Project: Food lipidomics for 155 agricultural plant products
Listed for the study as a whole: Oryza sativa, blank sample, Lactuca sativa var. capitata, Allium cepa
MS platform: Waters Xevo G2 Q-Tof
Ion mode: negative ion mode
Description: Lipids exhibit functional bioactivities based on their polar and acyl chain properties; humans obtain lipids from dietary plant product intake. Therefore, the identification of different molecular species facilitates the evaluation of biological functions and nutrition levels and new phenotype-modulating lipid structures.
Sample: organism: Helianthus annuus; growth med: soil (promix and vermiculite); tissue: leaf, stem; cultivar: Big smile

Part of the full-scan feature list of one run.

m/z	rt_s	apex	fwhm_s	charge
137.0124	458	1.6e2	4	-
694.4628	458	5.2e2	2	-
938.5360	458	2.7e2	2	-
952.5274	458	2.3e2	3	-
756.4471	458	2.2e2	3	-
142.8820	459	2.1e2	2	-
691.4419	459	4.6e2	2	-
548.5511	459	2.4e2	2	-
1443.9307	459	1.8e2	3	-
699.5029	459	3.2e2	4	-
956.7874	459	2.0e2	2	-
1445.9330	459	3.7e2	4	1
734.4688	460	3.0e2	2	-
174.9515	460	2.3e2	2	-
699.4780	460	2.2e2	2	-
123.0549	460	2.2e2	2	-
1450.9863	460	1.6e2	2	-
1444.9255	461	2.0e2	2	-
545.4940	461	3.9e2	3	-
320.7161	461	1.9e2	3	-
176.8440	461	6.5e2	1	-
673.4789	461	6.1e2	1	-
937.5178	461	4.4e2	1	-
960.7262	461	3.6e2	1	-
870.6215	461	3.4e2	4	-
791.4048	461	2.8e2	3	-
842.5910	461	2.9e2	1	-
124.0493	461	2.5e2	4	-
199.8050	461	1.7e2	4	-
754.4347	461	1.6e2	1	-
197.8056	462	3.0e2	4	-
699.4973	462	2.1e2	2	-
969.7886	462	2.1e2	1	-
1448.9452	462	3.0e2	2	-
793.4278	462	2.0e2	2	-
187.9421	462	2.8e2	3	-
693.4407	462	7.6e2	3	-
142.8789	462	4.0e2	3	-
969.7739	462	3.6e2	2	-
144.8804	462	2.4e2	3	-
